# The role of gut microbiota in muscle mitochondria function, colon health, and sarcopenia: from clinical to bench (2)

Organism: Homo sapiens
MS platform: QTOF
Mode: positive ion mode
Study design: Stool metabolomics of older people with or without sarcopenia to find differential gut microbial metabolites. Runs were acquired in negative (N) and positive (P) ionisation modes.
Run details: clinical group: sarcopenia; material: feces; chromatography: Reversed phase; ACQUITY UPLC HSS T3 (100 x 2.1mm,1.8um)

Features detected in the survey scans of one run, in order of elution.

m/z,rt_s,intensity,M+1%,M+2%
773.648,411,8.5e2,-,-
371.257,412,4.8e2,-,-
815.564,412,1.0e3,48,-
898.522,412,6.9e2,-,-
445.234,413,7.8e2,-,-
837.546,413,1.6e3,41,-
431.276,413,1.3e3,-,-
391.283,414,7.8e2,-,-
924.539,415,1.5e3,49,-
897.520,415,1.3e3,-,-
899.521,415,4.8e2,-,-
359.181,416,6.9e2,-,-
319.190,416,1.7e3,-,-
277.179,416,5.9e2,-,-
452.284,418,6.3e2,-,-
163.133,418,5.2e2,-,-
457.255,418,4.6e2,-,-
263.162,419,2.9e2,-,-
147.089,419,5.3e2,-,-
360.078,419,3.1e2,-,-
328.247,420,7.2e2,-,-
157.018,420,6.8e2,-,-
272.259,420,4.4e2,-,-
438.321,420,4.4e2,-,-
265.179,420,4.2e2,-,-
473.286,420,3.1e2,-,-
205.143,420,1.0e3,-,-
151.087,420,5.8e2,-,-
529.888,420,3.4e2,-,-
124.024,421,6.5e2,-,-
125.107,421,4.5e2,-,-
307.189,421,3.9e2,-,-
283.189,421,3.2e2,-,-
256.964,421,1.4e3,-,-
293.210,421,1.1e3,-,-
392.280,421,5.9e2,-,-
262.981,421,5.5e2,-,-
305.172,421,2.9e2,-,-
157.974,421,2.6e2,-,-
140.002,422,1.6e3,-,-
180.978,422,1.3e3,-,-
101.950,422,1.1e3,-,-
333.203,422,9.1e2,-,-
338.967,422,5.9e2,-,-
364.270,422,4.2e2,-,-
223.169,422,4.1e2,-,-
95.085,422,4.0e2,-,-
158.997,422,3.7e2,-,-
365.193,422,3.2e2,-,-
89.060,422,3.0e2,-,-
323.183,422,2.8e2,-,-
321.168,422,2.6e2,-,-
82.998,422,2.4e2,-,-
346.258,422,8.7e2,-,-
142.976,422,6.4e2,-,-
228.196,422,5.4e2,-,-
255.195,422,4.1e2,-,-
349.198,422,4.1e2,-,-
251.200,422,3.4e2,-,-
295.227,423,1.4e3,-,-
269.211,423,4.6e2,-,-
458.347,423,3.0e2,-,-
427.323,423,2.7e2,-,-
891.447,423,1.3e3,-,-
470.383,423,9.2e2,-,-
714.303,423,4.9e2,-,-
716.314,423,4.4e2,-,-
591.316,423,3.2e2,-,-
491.312,424,1.0e3,34,-
387.321,424,6.6e2,-,-
324.290,424,5.2e2,-,-
375.289,424,4.9e2,-,-
339.268,424,4.2e2,-,-
447.250,424,1.7e3,27,-
823.561,424,5.9e2,-,-
1000.709,424,4.7e2,148,-
804.563,424,4.1e2,112,-
655.275,425,3.8e2,-,-
473.323,425,2.8e2,-,-
472.268,425,4.9e2,-,-
450.284,425,4.7e2,-,-
298.274,426,8.8e2,-,-
189.091,426,7.8e2,-,-
249.149,426,7.7e2,-,-
311.221,426,7.5e2,-,-
321.168,426,5.9e2,-,-
707.541,427,3.6e2,-,-
157.974,427,2.6e2,-,-
351.214,427,9.7e2,-,-
272.259,427,2.9e2,-,-
645.560,428,4.1e2,-,-
791.598,428,3.6e2,-,-
877.671,428,2.9e2,-,-
110.097,429,1.8e3,-,-
647.267,429,1.5e3,40,-
127.123,429,1.2e3,-,-
125.107,429,4.4e2,-,-
91.055,429,4.6e2,-,-
382.191,429,3.2e2,-,-
153.102,430,5.5e2,-,-
255.195,432,3.5e2,-,-
288.290,432,1.4e3,-,-
298.274,432,3.9e2,-,-
795.629,433,4.6e2,-,-
413.266,434,6.6e2,-,-
228.129,434,5.4e2,-,-
318.300,434,4.8e2,-,-
391.283,434,1.2e3,-,-
228.196,434,3.7e2,-,-
81.070,435,5.3e2,-,-
364.269,435,3.6e2,-,-
457.255,435,1.1e3,-,-
301.180,435,3.7e2,-,-
197.132,435,2.8e2,-,-
253.216,436,6.6e2,-,-
283.170,436,3.9e2,-,-
107.967,436,4.4e2,-,-
89.060,436,3.4e2,-,-
95.085,437,3.4e2,-,-
322.274,437,4.1e2,-,-
373.274,437,4.0e2,-,-
794.617,438,4.6e2,-,-
275.200,438,4.5e2,-,-
258.279,438,6.6e2,-,-
475.303,438,4.6e2,-,-
369.348,439,5.1e2,-,-
369.224,439,5.1e2,-,-
163.133,439,5.9e2,-,-
240.150,439,4.6e2,-,-
240.987,439,3.1e2,-,-
82.998,439,2.8e2,-,-
390.358,440,1.1e3,-,-
338.967,440,5.5e2,-,-
432.238,440,8.7e2,-,-
119.085,440,8.0e2,-,-
513.319,440,3.1e2,-,-
453.167,441,5.1e2,-,-
323.183,441,2.9e2,-,-
315.253,441,5.7e2,-,-
337.235,442,7.4e2,-,-
297.242,442,6.7e2,-,-
279.231,442,5.4e2,-,-
307.190,442,3.8e2,-,-
719.617,442,1.2e3,41,-
629.563,442,8.2e2,57,-
257.047,442,7.7e2,-,-
286.238,442,3.9e2,-,-
414.320,443,7.5e2,-,-
251.200,443,6.2e2,-,-
130.108,443,5.2e2,-,-
611.554,443,5.0e2,-,-
701.606,443,4.6e2,-,-
949.763,443,4.2e2,-,-
349.199,444,4.1e2,-,-
369.224,444,3.0e2,-,-
256.964,444,1.6e3,-,-
335.219,444,7.6e2,-,-
237.184,444,3.2e2,-,-
394.295,445,4.3e2,-,-
329.005,445,3.6e2,-,-
439.329,445,3.0e2,-,-
309.205,446,6.8e2,-,-
94.041,446,4.5e2,-,-
327.007,446,3.2e2,-,-
321.241,446,2.4e2,-,-
440.336,446,1.5e3,-,-
765.122,446,4.5e2,-,-
585.269,446,2.7e2,-,-
348.289,447,3.0e2,-,-
441.339,448,5.8e2,-,-
95.086,448,2.7e2,-,-
357.279,448,1.2e3,-,-
294.279,448,3.6e2,-,-
312.290,449,1.1e3,-,-
777.618,449,4.1e2,-,-
370.295,449,3.3e2,-,-
581.238,449,9.2e2,58,-
583.253,449,5.9e2,-,-
473.290,450,5.3e2,-,-
888.518,450,1.6e3,58,-
413.266,450,1.4e3,-,-
408.310,450,1.1e3,-,-
429.238,450,8.5e2,-,-
355.263,450,6.5e2,-,-
781.558,450,4.8e2,-,-
861.499,450,4.1e2,-,-
535.323,451,3.8e2,-,-
298.273,451,2.9e2,-,-
533.344,451,3.1e2,-,-
517.348,452,5.8e2,-,-
300.290,454,1.3e3,-,-
282.279,454,6.9e2,-,-
414.215,454,1.8e3,-,-
751.509,454,7.4e2,-,-
421.317,454,6.4e2,-,-
371.327,455,6.0e2,-,-
228.196,456,2.7e2,-,-
303.309,456,2.5e2,-,-
349.198,457,2.8e2,-,-
291.193,458,9.2e2,-,-
426.261,458,4.7e2,-,-
322.273,458,3.3e2,-,-
793.613,458,3.1e2,-,-
373.273,459,1.6e3,-,-
798.585,459,1.2e3,48,-
355.263,459,8.1e2,-,-
429.240,459,5.7e2,-,-
777.618,459,5.3e2,-,-
269.211,460,1.1e3,-,-
384.310,460,2.6e2,-,-
416.337,460,1.6e3,28,-
321.239,460,4.8e2,-,-
279.232,460,2.4e2,-,-
457.366,461,5.5e2,-,-
439.357,461,4.0e2,-,-
440.336,461,3.4e2,-,-
347.221,461,3.5e2,-,-
107.086,463,7.2e2,-,-
397.200,463,4.8e2,-,-
846.440,463,1.0e3,47,-
295.117,463,6.7e2,-,-
867.368,463,3.5e2,-,-
460.269,464,1.6e3,27,-
91.055,464,1.4e3,-,-
473.264,464,9.4e2,-,-
446.254,465,7.7e2,-,-
89.060,465,3.5e2,-,-
372.310,466,6.6e2,-,-
163.133,466,5.5e2,-,-
130.108,466,4.7e2,-,-
490.352,466,1.4e3,30,-
158.997,466,4.9e2,-,-
440.335,466,3.2e2,-,-
286.274,467,3.3e2,-,-
694.141,467,2.8e2,-,-
466.352,467,5.6e2,-,-
295.189,467,3.7e2,-,-
335.219,468,6.9e2,-,-
81.070,468,3.1e2,-,-
82.998,470,2.8e2,-,-
422.326,470,7.9e2,-,-
861.675,470,3.6e2,-,-
80.948,470,2.8e2,-,-
337.235,471,8.4e2,-,-
777.619,471,7.6e2,47,-
228.129,471,5.5e2,-,-
737.626,471,4.0e2,-,-
346.258,472,4.6e2,-,-
346.331,472,2.7e2,-,-
338.967,472,6.0e2,-,-
529.889,472,5.5e2,-,-
186.118,472,2.4e2,-,-
142.976,473,6.8e2,-,-
459.346,473,8.7e2,-,-
101.950,474,1.3e3,-,-
304.300,474,3.6e2,-,-
570.916,475,2.3e2,-,-
107.967,475,4.9e2,-,-
180.978,476,1.6e3,-,-
209.154,476,1.4e3,-,-
440.336,476,7.5e2,-,-
124.024,477,7.3e2,-,-
119.085,477,1.1e3,-,-
453.167,477,8.8e2,-,-
851.394,477,4.9e2,-,-
949.764,478,5.3e2,-,-
861.677,478,2.8e2,-,-
89.060,479,3.3e2,-,-
462.258,479,7.5e2,-,-
517.349,480,9.4e2,-,-
489.281,482,4.6e2,-,-
737.627,482,4.5e2,-,-
468.331,482,3.8e2,-,-
262.981,482,7.3e2,-,-
755.636,482,5.1e2,-,-
281.247,483,1.1e3,-,-
321.240,483,9.0e2,-,-
104.993,483,7.9e2,-,-
629.564,483,6.5e2,48,-
647.574,483,4.1e2,-,-
80.948,483,2.8e2,-,-
361.234,483,1.4e3,-,-
157.018,484,9.0e2,-,-
398.326,485,1.1e3,-,-
386.326,485,8.5e2,-,-
432.238,485,7.9e2,-,-
441.337,485,4.2e2,-,-
81.070,485,4.2e2,-,-
379.245,485,3.9e2,-,-
457.292,485,7.9e2,-,-
119.086,485,5.0e2,-,-
691.546,485,4.0e2,-,-
300.290,486,1.0e3,-,-
531.329,486,3.4e2,-,-
892.550,486,1.2e3,49,-
500.259,486,3.5e2,-,-
453.167,486,2.9e2,-,-
375.289,487,1.8e3,31,-
349.199,487,1.7e3,-,-
339.261,487,1.2e3,-,-
459.345,487,9.2e2,-,-
295.191,487,7.6e2,-,-
851.634,487,3.7e2,-,-
865.530,487,7.1e2,-,-
823.539,487,7.1e2,47,-
409.342,487,5.0e2,-,-
749.568,487,4.6e2,-,-
518.352,488,2.8e2,-,-
462.258,489,1.1e3,-,-
353.268,489,8.5e2,-,-
422.326,489,5.4e2,-,-
393.260,490,6.5e2,-,-
466.352,490,4.5e2,-,-
473.326,490,3.1e2,-,-
441.336,490,4.7e2,-,-
89.060,491,3.4e2,-,-
262.981,491,6.9e2,-,-
335.219,491,4.5e2,-,-
130.109,491,3.3e2,-,-
229.142,491,3.2e2,-,-
180.978,492,1.6e3,-,-
228.129,492,5.3e2,-,-
416.215,492,3.4e2,-,-
124.024,493,7.7e2,-,-
338.967,493,5.2e2,-,-
158.964,493,3.3e2,-,-
320.229,493,2.7e2,-,-
104.993,493,6.9e2,-,-
142.976,493,6.2e2,-,-
163.133,493,4.8e2,-,-
157.974,494,5.2e2,-,-
107.967,494,4.0e2,-,-
346.258,494,3.8e2,-,-
570.914,494,2.8e2,-,-
332.279,494,4.7e2,-,-
328.248,494,4.0e2,-,-
240.987,494,3.4e2,-,-
337.235,495,1.2e3,-,-
418.389,495,7.5e2,-,-
395.239,495,3.8e2,-,-
355.248,496,8.7e2,-,-
459.345,496,3.5e2,-,-
81.070,496,3.7e2,-,-
473.240,497,1.1e3,-,-
475.238,497,4.0e2,-,-
410.326,498,1.2e3,26,-
929.479,498,8.0e2,63,-
375.289,498,7.4e2,-,-
829.555,498,4.5e2,-,-
478.292,498,7.1e2,-,-
339.267,498,6.6e2,-,-
516.232,498,6.3e2,-,-
489.213,498,4.9e2,-,-
805.557,500,1.7e3,53,-
783.574,500,6.1e2,-,-
537.303,500,1.1e3,-,-
429.240,500,1.1e3,-,-
373.274,500,7.8e2,-,-
355.260,500,4.7e2,-,-
830.639,501,3.4e2,-,-
476.305,501,1.2e3,38,-
897.675,501,8.4e2,-,-
339.251,501,6.3e2,-,-
472.339,501,4.4e2,-,-
309.205,501,3.7e2,-,-
898.679,502,8.2e2,-,-
558.295,502,8.1e2,-,-
591.316,502,2.7e2,-,-
355.247,503,5.3e2,-,-
281.247,504,1.1e3,-,-
469.372,504,6.0e2,-,-
755.638,504,4.7e2,-,-
482.405,504,2.7e2,-,-
777.619,504,4.1e2,-,-
335.219,504,4.0e2,-,-
314.269,505,9.5e2,-,-
517.349,505,5.9e2,-,-
328.247,505,4.0e2,-,-
320.228,505,3.6e2,-,-
267.158,505,3.4e2,-,-
291.194,505,3.0e2,-,-
455.315,505,2.9e2,-,-
333.203,505,3.9e2,-,-
351.214,505,3.6e2,-,-
441.260,505,3.2e2,-,-
289.140,505,2.8e2,-,-
297.242,506,1.7e3,-,-
515.333,506,6.1e2,-,-
285.185,506,5.0e2,-,-
455.351,506,3.5e2,-,-
251.200,506,3.0e2,-,-
338.967,507,3.8e2,-,-
346.258,507,3.1e2,-,-
101.950,507,1.0e3,-,-
311.221,507,4.5e2,-,-
180.978,508,1.3e3,-,-
385.343,508,6.9e2,-,-
142.976,508,5.8e2,-,-
256.964,508,1.1e3,-,-
358.368,509,1.1e3,34,-
